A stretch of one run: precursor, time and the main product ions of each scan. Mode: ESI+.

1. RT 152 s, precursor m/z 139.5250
62.9284:100 64.9266:48 65.0388:16 67.0541:15 69.0696:10 70.0650:9 71.0477:10 73.0285:14 77.0378:39 79.0542:23 81.0696:33 84.0804:16 89.0587:15 90.9761:16 91.0539:22 95.0850:9 102.0911:31 123.1162:18

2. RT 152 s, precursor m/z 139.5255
62.9286:100 64.9264:49 65.0376:14 67.0532:25 69.0695:12 77.0383:30 79.0537:16 81.0690:29 84.0802:23 89.0596:16 91.0533:20 93.0688:12 95.0854:13 97.0648:13 99.0436:11 102.0904:21 105.0693:13 123.1157:12

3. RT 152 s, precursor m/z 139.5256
62.9285:100 64.9267:35 65.0381:13 67.0533:21 71.0485:9 77.0379:37 79.0535:18 81.0693:25 84.0801:15 87.0439:11 89.0592:14 90.9768:10 91.0538:23 93.0680:7 95.0852:7 102.0910:21 107.0840:10 123.1162:17

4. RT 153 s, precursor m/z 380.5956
62.9286:100 64.9267:47 65.0378:15 67.0538:12 70.0653:11 77.0380:32 79.0539:22 81.0695:34 84.0805:26 90.9755:12 91.0535:25 93.0693:14 95.0854:12 102.0901:22 105.0701:12 115.0527:10 119.0855:11 123.1165:15

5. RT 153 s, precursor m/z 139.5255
62.9284:100 64.9268:44 65.0379:11 67.0540:23 69.0695:13 77.0379:35 79.0536:23 81.0688:22 84.0801:19 89.0598:18 90.9764:13 91.0533:30 93.0693:12 95.0849:13 102.0907:29 115.0526:10 123.0801:10 123.1153:14

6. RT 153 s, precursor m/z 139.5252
62.9286:100 64.9264:51 65.0377:16 67.0540:25 70.0643:15 77.0377:32 79.0534:19 81.0696:38 84.0804:24 89.0591:14 90.9755:8 91.0535:22 95.0854:11 102.0913:27 105.0686:10 109.0628:10 123.0806:10 123.1162:20

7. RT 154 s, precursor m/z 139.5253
62.9285:100 64.9263:32 65.0377:13 67.0539:18 69.0696:8 71.0480:9 77.0381:23 79.0533:19 81.0692:21 84.0803:18 87.0425:11 89.0597:10 90.9758:13 91.0539:14 97.0650:7 102.0911:17 105.0688:11 123.1171:14

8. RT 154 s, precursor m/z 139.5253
62.9285:100 64.9266:55 65.0382:12 67.0546:27 71.0493:10 73.0283:15 77.0385:40 79.0539:25 81.0696:23 84.0804:16 90.9761:18 91.0537:29 93.0686:13 95.0852:10 99.0437:10 102.0911:31 107.0850:9 123.1152:23

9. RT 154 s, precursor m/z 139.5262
62.9285:100 64.9269:41 65.0377:13 67.0539:26 71.0479:11 73.0276:9 77.0379:32 79.0534:27 81.0692:23 84.0799:16 87.0434:14 89.0584:16 90.9754:12 91.0532:19 102.0904:21 119.0840:10 123.0795:11 123.1165:17

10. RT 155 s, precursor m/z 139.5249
62.9286:100 64.9268:43 65.0383:12 67.0537:13 73.0283:9 77.0385:33 79.0535:22 81.0695:22 84.0806:22 87.0427:14 89.0588:9 90.9762:16 91.0539:30 93.0688:14 95.0856:12 102.0908:25 123.0801:12 123.1156:26

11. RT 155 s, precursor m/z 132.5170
62.9285:100 64.9268:48 65.0381:11 67.0538:30 77.0383:38 79.0531:17 81.0697:22 84.0800:19 87.0436:11 89.0592:13 90.9752:15 91.0538:30 95.0860:14 97.0635:10 102.0910:29 105.0682:11 123.0798:12 123.1160:21

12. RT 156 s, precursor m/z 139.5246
62.9285:100 64.9267:35 65.0379:12 67.0537:20 69.0700:9 71.0495:10 73.0276:10 77.0383:29 79.0538:12 81.0693:25 84.0795:21 89.0585:12 90.9756:14 91.0532:20 93.0695:10 97.0648:9 102.0907:25 123.1153:21

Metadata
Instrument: 6540 Q-TOF LC/MS
Study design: Each run is a single purified toxin, so there are no biological comparison groups.
Preparation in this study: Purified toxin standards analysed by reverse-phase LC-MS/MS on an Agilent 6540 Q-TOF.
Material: azaspiracid AZA-7
Run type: standard
Data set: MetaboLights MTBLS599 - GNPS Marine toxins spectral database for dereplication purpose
